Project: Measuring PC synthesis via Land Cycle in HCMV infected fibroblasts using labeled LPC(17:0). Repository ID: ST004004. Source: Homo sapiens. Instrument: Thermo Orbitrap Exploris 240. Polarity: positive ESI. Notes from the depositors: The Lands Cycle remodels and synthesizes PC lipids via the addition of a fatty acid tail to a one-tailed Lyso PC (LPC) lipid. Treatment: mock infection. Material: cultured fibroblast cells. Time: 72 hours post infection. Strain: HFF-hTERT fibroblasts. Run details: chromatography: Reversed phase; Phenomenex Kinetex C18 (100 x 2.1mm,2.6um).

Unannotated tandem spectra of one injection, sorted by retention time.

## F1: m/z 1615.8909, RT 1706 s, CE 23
#m/z (Th) | rel_int
171.428 | 540
197.027 | 531
202.089 | 999
223.173 | 581
320.938 | 602
423.315 | 623
627.063 | 662
681.168 | 525
1106.053 | 624
1310.628 | 685

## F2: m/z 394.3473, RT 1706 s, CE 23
#m/z (Th) | rel_int
91.881 | 401
217.953 | 475
224.119 | 447
247.045 | 431
394.350 | 999

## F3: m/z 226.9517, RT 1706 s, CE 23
#m/z (Th) | rel_int
61.018 | 567
91.927 | 601
118.094 | 660
189.975 | 658
202.066 | 999

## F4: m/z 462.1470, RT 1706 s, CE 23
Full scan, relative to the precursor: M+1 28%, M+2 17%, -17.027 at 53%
#m/z (Th) | rel_int
56.130 | 552
72.319 | 587
74.159 | 571
85.971 | 531
129.555 | 679
202.065 | 999
206.277 | 564
213.683 | 637

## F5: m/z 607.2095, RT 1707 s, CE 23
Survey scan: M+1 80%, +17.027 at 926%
#m/z (Th) | rel_int
77.000 | 825
90.026 | 823
185.017 | 999
266.717 | 779
272.813 | 853
280.312 | 825
285.699 | 875
323.003 | 794
425.667 | 772
448.710 | 827

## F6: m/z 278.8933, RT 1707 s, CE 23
#m/z (Th) | rel_int
54.976 | 999
263.239 | 840

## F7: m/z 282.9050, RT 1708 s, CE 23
#m/z (Th) | rel_int
115.935 | 894
126.129 | 999
147.024 | 919

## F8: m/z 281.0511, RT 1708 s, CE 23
#m/z (Th) | rel_int
66.340 | 423
74.408 | 440
136.425 | 396
155.637 | 450
199.713 | 513
238.570 | 436
265.505 | 514
281.051 | 999

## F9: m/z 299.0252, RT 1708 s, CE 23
#m/z (Th) | rel_int
57.964 | 991
70.960 | 852
96.079 | 831
106.051 | 785
136.859 | 999
271.189 | 947
279.123 | 960

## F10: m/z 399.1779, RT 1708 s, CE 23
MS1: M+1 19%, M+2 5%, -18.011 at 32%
#m/z (Th) | rel_int
52.037 | 21
54.041 | 24
72.964 | 26
107.077 | 21
134.117 | 27
202.066 | 41
399.178 | 999

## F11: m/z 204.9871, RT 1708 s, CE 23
#m/z (Th) | rel_int
88.978 | 260
116.971 | 127
204.987 | 999

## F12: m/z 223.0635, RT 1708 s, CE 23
#m/z (Th) | rel_int
51.006 | 245
53.219 | 236
63.475 | 290
106.838 | 302
116.829 | 247
165.747 | 279
202.065 | 438
223.064 | 999

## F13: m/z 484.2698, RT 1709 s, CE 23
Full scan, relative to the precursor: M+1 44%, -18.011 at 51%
#m/z (Th) | rel_int
127.073 | 768
137.909 | 758
142.947 | 785
185.833 | 845
294.959 | 898
349.767 | 857
460.145 | 797
484.274 | 999

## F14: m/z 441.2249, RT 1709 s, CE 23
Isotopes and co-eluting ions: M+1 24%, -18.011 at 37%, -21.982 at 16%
#m/z (Th) | rel_int
124.910 | 49
140.992 | 51
173.110 | 58
231.062 | 48
370.054 | 62
441.224 | 999

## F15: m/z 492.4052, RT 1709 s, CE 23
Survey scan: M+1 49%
#m/z (Th) | rel_int
55.982 | 999
84.028 | 878
100.961 | 822
263.308 | 945

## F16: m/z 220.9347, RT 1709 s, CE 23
#m/z (Th) | rel_int
60.997 | 243
67.063 | 231
85.109 | 240
90.977 | 999
162.914 | 259

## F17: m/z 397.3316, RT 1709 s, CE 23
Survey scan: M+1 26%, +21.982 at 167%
#m/z (Th) | rel_int
53.043 | 361
64.614 | 377
72.530 | 351
77.682 | 355
81.178 | 454
139.144 | 366
164.621 | 480
217.695 | 370
233.330 | 407
397.332 | 999

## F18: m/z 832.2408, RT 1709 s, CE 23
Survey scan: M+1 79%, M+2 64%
#m/z (Th) | rel_int
103.898 | 63
221.085 | 102
239.095 | 190
281.051 | 132
299.062 | 284
337.270 | 74
355.069 | 999
355.091 | 87
415.038 | 148
429.089 | 104
503.109 | 91
524.946 | 72
555.035 | 74
560.482 | 67

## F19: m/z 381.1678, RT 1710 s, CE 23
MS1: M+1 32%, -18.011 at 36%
#m/z (Th) | rel_int
67.030 | 66
90.031 | 61
93.026 | 74
101.011 | 76
145.867 | 75
149.923 | 73
172.809 | 78
177.207 | 73
381.168 | 999

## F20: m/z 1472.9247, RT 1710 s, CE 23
#m/z (Th) | rel_int
196.202 | 752
209.033 | 733
245.889 | 754
271.101 | 780
387.060 | 999
461.969 | 889
472.532 | 952
714.513 | 788
1034.163 | 914

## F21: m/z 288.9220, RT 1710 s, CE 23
#m/z (Th) | rel_int
90.977 | 840
93.922 | 357
121.999 | 340
160.829 | 413
193.108 | 356
213.058 | 374
220.935 | 999
255.224 | 361

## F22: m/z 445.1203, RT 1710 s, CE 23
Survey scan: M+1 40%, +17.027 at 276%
#m/z (Th) | rel_int
129.076 | 741
156.978 | 821
183.999 | 772
184.021 | 772
228.940 | 899
309.848 | 999
328.971 | 742
422.918 | 924
438.996 | 835

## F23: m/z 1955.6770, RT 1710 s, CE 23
#m/z (Th) | rel_int
154.509 | 711
243.587 | 773
403.758 | 841
411.329 | 685
529.097 | 758
565.410 | 999
597.877 | 809
768.626 | 770
847.661 | 748
970.424 | 722
984.311 | 793

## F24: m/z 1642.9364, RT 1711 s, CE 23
#m/z (Th) | rel_int
217.384 | 999
218.597 | 812
234.757 | 859
243.297 | 787
302.220 | 944
348.002 | 792
394.748 | 993
1118.879 | 859
1227.183 | 910
1358.919 | 940

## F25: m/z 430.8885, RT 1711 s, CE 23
#m/z (Th) | rel_int
52.993 | 242
152.085 | 268
159.142 | 217
171.886 | 257
192.020 | 212
359.029 | 360
361.027 | 999

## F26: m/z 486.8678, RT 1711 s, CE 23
#m/z (Th) | rel_int
56.387 | 861
62.771 | 815
63.611 | 770
68.243 | 999
81.557 | 825
110.738 | 713
151.790 | 876
165.906 | 989
172.534 | 841
262.979 | 913
468.943 | 831

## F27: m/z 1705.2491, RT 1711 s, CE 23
#m/z (Th) | rel_int
176.760 | 777
212.264 | 732
348.815 | 911
502.732 | 992
559.908 | 759
1064.217 | 918
1153.593 | 901
1199.051 | 999
1451.542 | 906

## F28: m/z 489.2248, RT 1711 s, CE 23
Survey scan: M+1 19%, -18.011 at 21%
#m/z (Th) | rel_int
73.041 | 130
263.779 | 134
418.996 | 148
489.224 | 999

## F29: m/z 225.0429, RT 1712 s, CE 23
#m/z (Th) | rel_int
50.965 | 251
73.995 | 287
225.043 | 999

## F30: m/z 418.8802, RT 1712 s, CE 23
#m/z (Th) | rel_int
56.079 | 860
177.122 | 858
178.141 | 881
199.221 | 872
208.213 | 999
251.875 | 825
251.897 | 995
307.221 | 897

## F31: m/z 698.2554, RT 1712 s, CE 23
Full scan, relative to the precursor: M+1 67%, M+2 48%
#m/z (Th) | rel_int
195.955 | 322
221.084 | 470
239.095 | 655
295.103 | 999
369.121 | 478
474.543 | 358
519.932 | 337
599.797 | 363

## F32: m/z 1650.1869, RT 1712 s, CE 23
#m/z (Th) | rel_int
150.544 | 747
196.081 | 800
213.625 | 879
254.853 | 795
277.033 | 781
337.092 | 728
357.182 | 738
393.393 | 999
397.028 | 775
445.240 | 752
909.430 | 832
1068.610 | 916

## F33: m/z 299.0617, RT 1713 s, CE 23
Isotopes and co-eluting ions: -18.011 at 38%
#m/z (Th) | rel_int
112.874 | 355
154.955 | 413
164.050 | 396
180.016 | 454
299.061 | 999

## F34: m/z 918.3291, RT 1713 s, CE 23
#m/z (Th) | rel_int
107.967 | 999
111.010 | 580
272.095 | 613
320.691 | 643
393.807 | 664
400.191 | 762
475.017 | 701
644.323 | 611
699.619 | 682
858.959 | 708

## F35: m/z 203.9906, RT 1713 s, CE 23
#m/z (Th) | rel_int
54.988 | 118
88.978 | 138
111.896 | 134
112.007 | 129
174.024 | 139
203.990 | 999

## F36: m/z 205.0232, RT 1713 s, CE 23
#m/z (Th) | rel_int
204.987 | 999
205.023 | 841
205.122 | 188
205.195 | 114

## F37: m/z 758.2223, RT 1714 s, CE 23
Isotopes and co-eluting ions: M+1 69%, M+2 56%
#m/z (Th) | rel_int
80.948 | 63
105.133 | 43
149.045 | 83
156.839 | 41
167.056 | 94
181.077 | 41
221.085 | 80
225.043 | 120
239.095 | 225
281.051 | 350
295.103 | 43
299.062 | 999
321.318 | 45
337.125 | 42
341.018 | 62
355.070 | 383
359.028 | 344
415.035 | 305
429.089 | 485
503.106 | 499
572.725 | 44
758.226 | 51

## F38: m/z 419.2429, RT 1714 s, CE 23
#m/z (Th) | rel_int
101.063 | 997
133.170 | 937
141.881 | 944
359.210 | 999

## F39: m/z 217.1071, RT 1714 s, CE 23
#m/z (Th) | rel_int
75.061 | 198
94.944 | 190
133.980 | 191
146.833 | 224
155.071 | 319
158.020 | 256
217.109 | 999

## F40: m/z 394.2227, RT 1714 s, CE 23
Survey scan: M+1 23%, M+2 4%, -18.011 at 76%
#m/z (Th) | rel_int
109.638 | 891
183.044 | 743
206.063 | 999
231.497 | 858

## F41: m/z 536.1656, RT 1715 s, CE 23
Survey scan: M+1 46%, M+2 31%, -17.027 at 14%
#m/z (Th) | rel_int
114.094 | 361
129.875 | 313
140.854 | 290
177.074 | 295
281.051 | 359
299.062 | 999
303.344 | 285
326.145 | 321
359.027 | 374
387.367 | 305
415.035 | 761

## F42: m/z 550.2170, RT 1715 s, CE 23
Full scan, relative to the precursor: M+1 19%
#m/z (Th) | rel_int
73.065 | 804
103.029 | 814
179.152 | 999
200.825 | 844
259.919 | 931
331.957 | 850
359.406 | 841
544.645 | 986

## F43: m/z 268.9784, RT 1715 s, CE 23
#m/z (Th) | rel_int
58.036 | 941
62.052 | 979
66.976 | 863
94.088 | 999
234.972 | 979

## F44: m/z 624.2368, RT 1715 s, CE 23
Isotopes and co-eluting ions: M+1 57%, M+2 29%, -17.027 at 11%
#m/z (Th) | rel_int
128.932 | 602
139.184 | 515
142.867 | 559
163.100 | 535
187.841 | 559
231.804 | 543
239.095 | 768
295.103 | 999
511.977 | 602

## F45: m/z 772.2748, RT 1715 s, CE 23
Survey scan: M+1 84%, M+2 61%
#m/z (Th) | rel_int
107.967 | 711
124.064 | 999
373.428 | 716
604.141 | 740
681.533 | 669
688.754 | 688
709.652 | 721
761.498 | 728
768.917 | 770

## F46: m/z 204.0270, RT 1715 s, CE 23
#m/z (Th) | rel_int
155.141 | 133
162.133 | 167
204.027 | 999

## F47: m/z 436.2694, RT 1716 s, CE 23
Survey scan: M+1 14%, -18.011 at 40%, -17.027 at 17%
#m/z (Th) | rel_int
82.994 | 769
93.036 | 799
96.106 | 821
124.862 | 789
240.201 | 919
258.974 | 774
327.672 | 999

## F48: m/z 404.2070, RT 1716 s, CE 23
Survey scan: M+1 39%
#m/z (Th) | rel_int
50.990 | 876
62.937 | 901
97.909 | 820
197.978 | 999
302.812 | 931

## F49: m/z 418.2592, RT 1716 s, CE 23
#m/z (Th) | rel_int
50.992 | 825
193.242 | 835
270.173 | 999
326.155 | 892

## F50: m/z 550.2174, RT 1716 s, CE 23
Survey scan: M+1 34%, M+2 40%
#m/z (Th) | rel_int
59.090 | 776
76.424 | 999
84.361 | 958
120.661 | 736
131.954 | 853
182.490 | 911
254.332 | 978
506.333 | 834

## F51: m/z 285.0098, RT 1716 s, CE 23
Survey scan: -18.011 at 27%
#m/z (Th) | rel_int
56.519 | 960
79.779 | 808
95.059 | 915
110.711 | 951
193.570 | 999

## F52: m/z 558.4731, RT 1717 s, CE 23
#m/z (Th) | rel_int
141.054 | 900
154.859 | 999
305.688 | 890
373.172 | 977
433.998 | 961
525.200 | 914

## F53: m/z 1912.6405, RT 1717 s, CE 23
#m/z (Th) | rel_int
202.089 | 999
220.831 | 530
233.213 | 537
507.933 | 598
896.303 | 613
1287.943 | 727

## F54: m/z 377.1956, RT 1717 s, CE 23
#m/z (Th) | rel_int
50.214 | 703
51.351 | 797
55.800 | 818
64.173 | 856
69.652 | 717
71.145 | 710
92.168 | 777
109.006 | 816
195.334 | 853
199.376 | 999
212.346 | 723
242.309 | 811
269.951 | 819
313.468 | 768

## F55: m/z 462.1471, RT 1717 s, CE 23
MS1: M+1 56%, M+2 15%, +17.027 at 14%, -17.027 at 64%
#m/z (Th) | rel_int
74.991 | 899
82.992 | 805
115.882 | 757
197.035 | 849
204.152 | 800
206.250 | 999
263.106 | 852
306.766 | 868

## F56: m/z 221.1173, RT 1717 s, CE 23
#m/z (Th) | rel_int
61.030 | 74
90.977 | 401
93.307 | 62
193.494 | 72
221.117 | 999

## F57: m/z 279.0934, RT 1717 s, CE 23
#m/z (Th) | rel_int
58.847 | 189
79.195 | 212
80.463 | 213
91.585 | 204
158.528 | 214
230.083 | 193
279.093 | 999

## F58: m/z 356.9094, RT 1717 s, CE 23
#m/z (Th) | rel_int
73.047 | 670
78.914 | 576
104.990 | 496
111.878 | 501
115.060 | 522
117.107 | 433
202.066 | 857
220.177 | 471
260.197 | 454
287.007 | 999

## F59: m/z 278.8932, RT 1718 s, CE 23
#m/z (Th) | rel_int
118.036 | 999
158.179 | 876
273.809 | 938

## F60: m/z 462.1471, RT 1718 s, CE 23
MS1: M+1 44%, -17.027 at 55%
#m/z (Th) | rel_int
164.146 | 790
212.914 | 684
260.298 | 841
380.314 | 999

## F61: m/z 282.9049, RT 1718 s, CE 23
#m/z (Th) | rel_int
78.057 | 935
152.988 | 953
203.945 | 999

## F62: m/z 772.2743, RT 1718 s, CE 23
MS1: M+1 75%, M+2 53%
#m/z (Th) | rel_int
99.853 | 959
172.929 | 999
176.874 | 808
253.295 | 855
345.031 | 781
630.268 | 838

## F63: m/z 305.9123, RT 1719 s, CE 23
#m/z (Th) | rel_int
73.900 | 724
88.978 | 782
107.933 | 799
131.034 | 769
147.023 | 999
